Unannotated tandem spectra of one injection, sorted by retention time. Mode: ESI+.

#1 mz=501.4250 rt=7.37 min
major, >33%: 501.4239. minor, <8%: 69.0363, 83.0545, 95.0568, 97.0732, 109.0748, 111.0901, 121.0745, 123.0908, 216.0486, 218.0641, 233.0274, 243.1208, 283.2492, 440.3519, 482.3614, 483.3930, 499.3743.

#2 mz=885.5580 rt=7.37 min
major, >33%: 885.5562. moderate, 8-33%: 437.1877, 575.2636. minor, <8%: 153.1102, 438.1927, 473.2360, 515.2418, 516.2505, 547.2674, 576.2654, 593.2738, 825.5411, 827.5656, 828.5717, 881.6241, 882.5115, 882.6309, 883.6517.

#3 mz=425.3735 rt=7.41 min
major, >33%: 165.0699. moderate, 8-33%: 95.0565, 107.0565, 109.0735, 121.0750, 135.0924, 137.1098, 149.0730, 149.1116, 163.0897, 173.1114, 177.0705, 191.0883, 219.1201, 423.3582, 425.3729. minor, <8%: 177.1446, 205.1043.

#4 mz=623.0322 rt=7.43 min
major, >33%: 477.9859, 540.0037, 623.0317. moderate, 8-33%: 331.9445, 351.9512, 393.9639, 413.9709, 415.9677, 455.9833, 475.9892, 541.0063, 558.0148, 621.4482. minor, <8%: 269.9229, 289.9324, 290.9149, 353.9486, 457.9793.

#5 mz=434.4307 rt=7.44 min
major, >33%: 196.1880, 406.4339, 434.4302. moderate, 8-33%: 95.0568, 109.0741, 123.0922, 167.0494, 197.1912, 224.1825, 292.2883, 407.4395, 432.3467. minor, <8%: 135.0904, 142.1374, 151.0522, 179.0880, 386.3801, 416.4185.

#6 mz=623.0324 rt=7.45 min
major, >33%: 477.9861, 540.0042, 623.0313. moderate, 8-33%: 331.9445, 393.9636, 413.9692, 415.9677, 455.9823, 475.9902, 541.0074, 558.0161, 621.4490. minor, <8%: 269.9229, 289.9330, 351.9516, 395.9596, 457.9792, 478.9817.

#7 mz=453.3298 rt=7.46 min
major, >33%: 187.0170. moderate, 8-33%: 205.0284, 453.3341. minor, <8%: 188.0203, 450.4109.

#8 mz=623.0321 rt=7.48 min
major, >33%: 477.9850, 540.0045, 623.0320. moderate, 8-33%: 331.9445, 351.9503, 393.9640, 413.9712, 415.9658, 455.9836, 475.9895, 541.0080, 558.0163. minor, <8%: 125.9671, 289.9321, 290.9150, 373.9564, 457.9796, 621.4500.

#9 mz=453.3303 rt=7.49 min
major, >33%: 187.0175. moderate, 8-33%: 188.0220, 453.3288. minor, <8%: 109.0731, 450.3851, 451.3889.

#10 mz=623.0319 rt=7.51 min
major, >33%: 477.9859, 540.0035, 623.0309. moderate, 8-33%: 331.9442, 351.9505, 393.9640, 413.9716, 415.9677, 455.9823, 475.9886, 541.0046, 558.0157. minor, <8%: 269.9241, 287.9354, 289.9316, 353.9483, 395.9566, 457.9784.

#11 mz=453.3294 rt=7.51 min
major, >33%: 187.0164. moderate, 8-33%: 188.0198. minor, <8%: 83.0554, 223.0761, 279.1458, 450.3797.

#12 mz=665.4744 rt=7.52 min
major, >33%: 663.4601, 665.4756. moderate, 8-33%: 352.3905, 495.2602, 551.3217, 662.4592, 662.5140, 663.5518. minor, <8%: 193.1048, 223.0781, 287.2285, 311.2835, 327.0610, 411.3549, 439.1944, 496.2650, 607.3832, 663.3602.

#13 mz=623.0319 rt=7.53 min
major, >33%: 477.9856, 540.0032, 623.0316. moderate, 8-33%: 331.9431, 351.9528, 393.9631, 413.9705, 415.9649, 455.9827, 475.9898, 558.0156. minor, <8%: 289.9316, 290.9140, 291.9271, 329.9472, 353.9459, 457.9787, 541.0039.

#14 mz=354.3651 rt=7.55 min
major, >33%: 354.3638. moderate, 8-33%: 88.0435.

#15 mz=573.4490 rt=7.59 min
major, >33%: 317.1965, 573.4480. moderate, 8-33%: 318.1989, 411.3571, 571.4279, 571.4760. minor, <8%: 149.1098, 195.0792, 235.1158, 412.3539, 570.4511, 570.5208, 570.5734, 571.3932.

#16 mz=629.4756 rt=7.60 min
major, >33%: 629.4796. moderate, 8-33%: 317.1981, 355.0615, 373.2286, 627.4979. minor, <8%: 197.0589, 223.0485, 225.0277, 313.2690, 318.1997, 319.2175, 349.1925, 429.0885, 595.4238, 626.3247, 626.4795.

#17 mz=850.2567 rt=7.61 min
major, >33%: 355.0614, 356.0626, 371.0934. moderate, 8-33%: 223.0472, 284.9983, 299.0527, 300.0508, 301.0538, 341.0085, 357.0588, 359.0198, 372.0961, 373.0836, 429.0859, 430.0837, 445.1149. minor, <8%: 149.0226, 431.0789.

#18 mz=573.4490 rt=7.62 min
major, >33%: 317.1987, 573.4461. moderate, 8-33%: 318.2002, 411.3561, 571.4683. minor, <8%: 149.1086, 195.0801, 285.2841, 507.4704, 570.4809, 570.5193, 571.3884, 571.5919.

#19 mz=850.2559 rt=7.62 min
major, >33%: 355.0606, 356.0610, 371.0946. moderate, 8-33%: 223.0477, 281.0391, 284.9979, 299.0516, 341.0096, 357.0616, 359.0213, 360.0212, 361.0178, 372.0944, 429.0839, 430.0835, 445.1148. minor, <8%: 297.0719, 415.0325.

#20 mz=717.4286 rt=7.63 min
major, >33%: 497.2752. moderate, 8-33%: 441.2130, 498.2812, 715.5660. minor, <8%: 107.0569, 151.0896, 193.1379, 243.1190.

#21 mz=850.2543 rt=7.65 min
major, >33%: 299.0505, 355.0614, 356.0617, 371.0931. moderate, 8-33%: 223.0465, 281.0366, 284.9967, 297.0706, 300.0494, 357.0597, 359.0193, 360.0218, 372.0935, 373.0846, 429.0816, 445.1148. minor, <8%: 225.0267, 430.0812.

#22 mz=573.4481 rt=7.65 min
major, >33%: 317.1989, 573.4456. moderate, 8-33%: 318.2032, 411.3500, 570.4502, 570.5203, 571.4496. minor, <8%: 109.0740, 123.0906, 195.0855, 319.2130, 412.3572, 552.4995, 571.3928.

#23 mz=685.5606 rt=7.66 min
major, >33%: 685.5601. moderate, 8-33%: 664.6223. minor, <8%: 97.0753, 111.0519, 154.9858, 262.2411, 278.2368, 280.2479, 281.2553, 313.2650, 634.5744, 665.6310, 682.5541, 682.6238, 683.4316, 683.4874, 683.5663.

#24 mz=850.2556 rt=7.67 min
major, >33%: 299.0496, 355.0615, 356.0622, 371.0923. moderate, 8-33%: 223.0485, 225.0282, 281.0379, 284.9965, 297.0733, 300.0519, 341.0070, 357.0601, 359.0190, 360.0205, 372.0950, 373.0861, 429.0828, 445.1158.

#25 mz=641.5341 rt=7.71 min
major, >33%: 641.5326. minor, <8%: 123.0195, 179.0475, 197.0655, 331.2149, 411.3575, 545.4149, 638.5402, 639.3328, 639.4070, 639.4876, 639.5262, 639.5714.

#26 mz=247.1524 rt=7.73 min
major, >33%: 124.0613. moderate, 8-33%: 107.0327, 148.0629, 165.0917. minor, <8%: 83.0304, 125.0655.

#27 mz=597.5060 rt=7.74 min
major, >33%: 597.5063. minor, <8%: 133.0630, 183.1008, 209.0585, 236.2233, 283.2458, 295.1364, 311.2867, 312.3144, 338.3321, 340.3468, 429.3163, 581.4992, 594.2790, 594.3879, 594.6843, 595.2822, 595.4706.

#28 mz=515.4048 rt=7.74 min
major, >33%: 483.3775, 515.4037. moderate, 8-33%: 256.2500, 283.2498, 484.3801, 512.5004. minor, <8%: 152.9952, 257.2530, 311.2885, 485.3803, 513.4099, 513.5093.

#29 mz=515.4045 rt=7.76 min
major, >33%: 483.3784, 515.4047. moderate, 8-33%: 484.3799. minor, <8%: 152.9955, 228.2138, 256.2492, 283.2493, 485.3816, 512.4999, 513.4224.

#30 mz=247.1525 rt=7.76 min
major, >33%: 124.0609. moderate, 8-33%: 107.0327, 148.0637, 165.0952.

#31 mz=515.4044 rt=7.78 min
major, >33%: 483.3780, 515.4043. moderate, 8-33%: 484.3803. minor, <8%: 152.9945, 256.2495, 283.2513, 485.3817, 512.5043, 513.4243, 513.5067.

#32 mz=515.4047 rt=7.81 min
major, >33%: 483.3772, 515.4045. moderate, 8-33%: 484.3816. minor, <8%: 256.2499, 283.2534, 485.3836, 512.4995.

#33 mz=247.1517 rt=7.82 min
major, >33%: 124.0615. moderate, 8-33%: 107.0325, 148.0645, 165.0927. minor, <8%: 125.0628, 189.0963.

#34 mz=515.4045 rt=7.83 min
major, >33%: 483.3767, 515.4047. moderate, 8-33%: 256.2509, 283.2505, 484.3800. minor, <8%: 485.3816, 512.5004, 513.5039.

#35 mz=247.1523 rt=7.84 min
major, >33%: 124.0614. moderate, 8-33%: 107.0333, 148.0640, 165.0924. minor, <8%: 83.0289, 125.0641.

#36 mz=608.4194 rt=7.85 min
major, >33%: 608.4205. minor, <8%: 121.0758, 149.0699, 181.1028, 283.2501, 296.3174, 331.1791, 352.3857, 440.1998, 495.2637, 496.2658, 551.3260, 565.3737, 605.3764, 605.4662, 606.4562, 606.6429, 606.6931.

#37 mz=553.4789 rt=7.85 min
major, >33%: 553.4786. moderate, 8-33%: 550.6270, 551.6289. minor, <8%: 165.0317, 214.0705, 225.0285, 252.2553, 264.2554, 282.2670, 283.2514, 296.3221, 311.2943, 483.3752, 515.4088, 550.5371, 551.2891, 551.3475, 551.4479.

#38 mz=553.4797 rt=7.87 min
major, >33%: 553.4787. moderate, 8-33%: 550.6274, 551.6304. minor, <8%: 147.0915, 223.0483, 237.0924, 264.2562, 298.3423, 299.0477, 385.2797, 483.3808, 515.4028, 550.4193, 550.5360, 551.2921, 551.3557, 551.4362, 551.5179.

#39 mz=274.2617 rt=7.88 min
major, >33%: 274.2613. moderate, 8-33%: 106.0596, 254.2324, 256.2497. minor, <8%: 102.0638, 212.2216, 230.2299.

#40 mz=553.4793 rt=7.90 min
major, >33%: 553.4781. moderate, 8-33%: 550.6260, 551.6307. minor, <8%: 283.2516, 296.3162, 298.3368, 300.0543, 355.0593, 385.2866, 515.4066, 533.4692, 550.3513, 551.2702, 551.3359, 551.4435, 551.5046.

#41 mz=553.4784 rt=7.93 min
major, >33%: 550.6272, 553.4789. moderate, 8-33%: 551.6295. minor, <8%: 113.0303, 209.0611, 225.0285, 237.0956, 286.3021, 296.3180, 311.2840, 355.0591, 385.2834, 550.3930, 551.3577, 551.4323, 551.4986.

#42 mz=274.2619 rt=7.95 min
major, >33%: 274.2609. moderate, 8-33%: 88.0454, 102.0620, 254.2316, 256.2502. minor, <8%: 149.0650, 212.2205, 215.0705, 230.2323, 255.2296.

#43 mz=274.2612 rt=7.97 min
major, >33%: 274.2607. moderate, 8-33%: 106.0575, 254.2324, 256.2490. minor, <8%: 88.0478, 102.0622, 212.2228.

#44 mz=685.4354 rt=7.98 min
major, >33%: 685.4374. moderate, 8-33%: 298.2631, 643.3954, 683.5126, 683.5649, 683.6329. minor, <8%: 147.0970, 249.0934, 262.2375, 263.2222, 280.2543, 644.3826, 646.6144, 664.6359, 682.5030.

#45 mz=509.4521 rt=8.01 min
major, >33%: 509.4512. moderate, 8-33%: 256.2507, 283.2484. minor, <8%: 109.0717, 135.0931, 254.2333, 282.2632, 339.1302, 492.5125, 493.5062, 506.4500, 507.2026, 507.3190, 507.3960, 507.4614.

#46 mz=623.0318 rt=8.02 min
major, >33%: 477.9865, 540.0045, 623.0326. moderate, 8-33%: 331.9430, 393.9659, 413.9719, 415.9674, 455.9834, 475.9915, 541.0085, 558.0153. minor, <8%: 269.9215, 289.9301, 290.9151, 351.9519, 353.9476, 395.9628, 457.9799.

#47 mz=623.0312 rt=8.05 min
major, >33%: 477.9841, 540.0032, 623.0308. moderate, 8-33%: 331.9437, 351.9520, 393.9643, 413.9708, 415.9655, 455.9824, 475.9917, 541.0061, 558.0173. minor, <8%: 125.9657, 289.9297, 291.9265, 391.9672, 457.9763, 478.9833.

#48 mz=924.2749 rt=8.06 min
major, >33%: 299.0508, 355.0612, 371.0927, 429.0835. moderate, 8-33%: 223.0485, 281.0376, 284.9977, 300.0508, 341.0111, 356.0612, 357.0599, 359.0200, 360.0204, 372.0948, 430.0845, 431.0817, 445.1175, 446.1174.

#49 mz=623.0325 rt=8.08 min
major, >33%: 540.0046, 623.0314. moderate, 8-33%: 331.9441, 351.9514, 393.9637, 413.9700, 415.9657, 455.9831, 475.9889, 477.9847, 541.0062, 558.0161. minor, <8%: 287.9362, 289.9298, 329.9480, 333.9409, 353.9469, 457.9805.

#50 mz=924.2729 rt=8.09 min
major, >33%: 299.0515, 355.0614, 371.0938. moderate, 8-33%: 223.0475, 281.0386, 284.9990, 297.0715, 356.0621, 357.0599, 359.0209, 360.0227, 361.0168, 372.0957, 429.0832, 430.0834, 445.1169. minor, <8%: 341.0086, 594.2791.

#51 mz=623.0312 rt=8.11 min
major, >33%: 477.9868, 540.0035, 623.0317. moderate, 8-33%: 331.9452, 351.9517, 393.9626, 413.9737, 415.9681, 455.9837, 475.9897, 541.0051, 558.0132. minor, <8%: 269.9224, 274.9212, 287.9371, 289.9306, 349.9555, 457.9766.

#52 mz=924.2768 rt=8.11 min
major, >33%: 355.0609, 359.0210, 371.0937. moderate, 8-33%: 223.0469, 284.9984, 297.0704, 299.0518, 341.0091, 356.0624, 357.0587, 360.0216, 372.0923, 373.0856, 429.0828, 430.0822, 431.0786, 445.1169, 920.5601.

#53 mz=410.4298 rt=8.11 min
major, >33%: 410.4313. moderate, 8-33%: 368.3791. minor, <8%: 97.0351, 107.0577, 109.0403, 116.0805, 123.0945, 137.0703, 145.0778, 179.0514, 237.0954, 267.1055, 293.1294, 351.1658, 408.2019, 408.4169.

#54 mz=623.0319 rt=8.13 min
major, >33%: 477.9857, 540.0028, 623.0315. moderate, 8-33%: 331.9449, 351.9518, 393.9628, 413.9705, 415.9674, 455.9828, 475.9894, 541.0071, 558.0136. minor, <8%: 274.9181, 289.9316, 291.9263, 333.9392, 353.9483, 457.9829.

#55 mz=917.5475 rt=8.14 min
major, >33%: 534.2246, 589.2399, 593.2743, 620.2667, 917.5431. moderate, 8-33%: 474.2063, 530.2184, 533.2161, 535.2231, 590.2499, 591.2650, 607.2590, 621.2637, 622.2750, 899.5291, 900.5496, 901.5571, 902.5543.

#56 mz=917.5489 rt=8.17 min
major, >33%: 534.2240, 589.2393, 620.2618, 900.5403, 917.5503. moderate, 8-33%: 474.2084, 506.2267, 529.2216, 533.2139, 535.2267, 590.2452, 591.2551, 593.2734, 607.2543, 621.2670, 675.2691, 899.5349, 901.5463.

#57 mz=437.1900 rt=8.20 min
major, >33%: 437.1875. moderate, 8-33%: 435.2245, 435.2660. minor, <8%: 163.0541, 404.3784.

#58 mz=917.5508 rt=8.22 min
major, >33%: 534.2234, 589.2415, 590.2451, 917.5406. moderate, 8-33%: 474.1966, 487.2077, 506.2265, 529.2222, 535.2283, 561.2468, 593.2718, 620.2648, 621.2631, 675.2789, 676.2886, 899.5271, 900.5350, 901.5583.

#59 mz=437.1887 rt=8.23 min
major, >33%: 437.1894. moderate, 8-33%: 111.0902, 181.0638, 193.0656, 435.1974, 435.2314, 435.2941. minor, <8%: 135.0954, 191.0472, 205.0668, 209.0603, 223.0768, 249.0941, 352.3809, 365.1452, 380.4154.

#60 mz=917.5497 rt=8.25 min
major, >33%: 589.2443, 675.2823, 917.5468. moderate, 8-33%: 487.2068, 529.2220, 534.2247, 535.2275, 590.2462, 591.2592, 593.2777, 607.2475, 620.2617, 622.2720, 676.2854, 677.2911, 899.5280, 901.5481, 913.7477.

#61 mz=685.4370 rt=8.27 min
major, >33%: 685.4377.

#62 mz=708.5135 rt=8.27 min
major, >33%: 495.2627, 551.3281, 552.3301, 607.3904, 608.3943, 663.4549, 664.4581. moderate, 8-33%: 439.1975, 496.2671, 609.3962, 665.4538. minor, <8%: 440.2023, 497.2697, 553.3351.

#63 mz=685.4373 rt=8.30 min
major, >33%: 685.4371.

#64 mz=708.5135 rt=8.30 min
major, >33%: 495.2628, 551.3269, 552.3303, 607.3906, 608.3942, 663.4538. moderate, 8-33%: 439.1986, 496.2669, 609.3983, 664.4574, 665.4604. minor, <8%: 440.2021, 497.2700, 553.3333.

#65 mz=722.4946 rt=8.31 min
major, >33%: 685.4368. moderate, 8-33%: 495.2628, 551.3272, 607.3909, 663.4533, 686.4405. minor, <8%: 496.2657, 552.3304, 608.3942, 664.4581.

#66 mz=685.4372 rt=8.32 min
major, >33%: 685.4373.

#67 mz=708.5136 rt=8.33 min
major, >33%: 495.2631, 551.3267, 552.3303, 607.3905, 608.3951, 663.4543. moderate, 8-33%: 439.1986, 496.2667, 553.3342, 664.4568, 665.4598. minor, <8%: 440.2033, 497.2695, 609.3964.

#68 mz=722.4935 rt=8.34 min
major, >33%: 685.4370. moderate, 8-33%: 495.2629, 551.3267, 607.3906, 663.4545, 686.4407. minor, <8%: 496.2653, 552.3299, 608.3947, 664.4562.

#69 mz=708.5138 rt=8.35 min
major, >33%: 495.2636, 551.3274, 552.3314, 607.3907, 608.3939, 663.4550. moderate, 8-33%: 439.1988, 496.2668, 664.4580. minor, <8%: 497.2719, 553.3333, 609.3964, 665.4595.

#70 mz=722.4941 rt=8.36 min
major, >33%: 685.4371. moderate, 8-33%: 495.2627, 551.3274, 607.3911, 663.4539, 686.4406. minor, <8%: 496.2654, 552.3303, 608.3949, 664.4583.

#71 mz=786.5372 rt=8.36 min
major, >33%: 124.0615, 607.3910. moderate, 8-33%: 125.0621, 495.2642, 496.2676, 551.3289, 552.3308, 608.3940, 663.4532, 664.4573. minor, <8%: 439.2007.

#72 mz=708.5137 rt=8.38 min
major, >33%: 495.2628, 551.3267, 552.3304, 607.3902, 608.3942, 663.4543, 664.4586. moderate, 8-33%: 439.1992, 496.2661, 609.3970. minor, <8%: 497.2714, 553.3361, 665.4609.

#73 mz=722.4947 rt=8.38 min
major, >33%: 685.4371. moderate, 8-33%: 495.2629, 551.3275, 607.3908, 663.4542, 686.4402. minor, <8%: 496.2666, 552.3310, 608.3939, 664.4572.

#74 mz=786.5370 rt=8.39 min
major, >33%: 124.0615. moderate, 8-33%: 125.0625, 495.2637, 551.3262, 552.3295, 607.3904, 608.3950, 663.4547, 664.4593. minor, <8%: 496.2687.

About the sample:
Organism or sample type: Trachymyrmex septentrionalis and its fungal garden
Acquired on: impact HD
Study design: Extracts of Trachymyrmex septentrionalis fungus gardens were collected on sampling trips in New Jersey (2017) and North Carolina (2019) and profiled by LC-MS/MS. The design is observational, comparing sampling region and garden chamber, with blanks, QC and standards included.
This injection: chamber: top; latitude and longitude as deposited: 35.86 N, 78.76 W; extract: dichloromethane:methanol 2:1; material: fungus garden
Dataset: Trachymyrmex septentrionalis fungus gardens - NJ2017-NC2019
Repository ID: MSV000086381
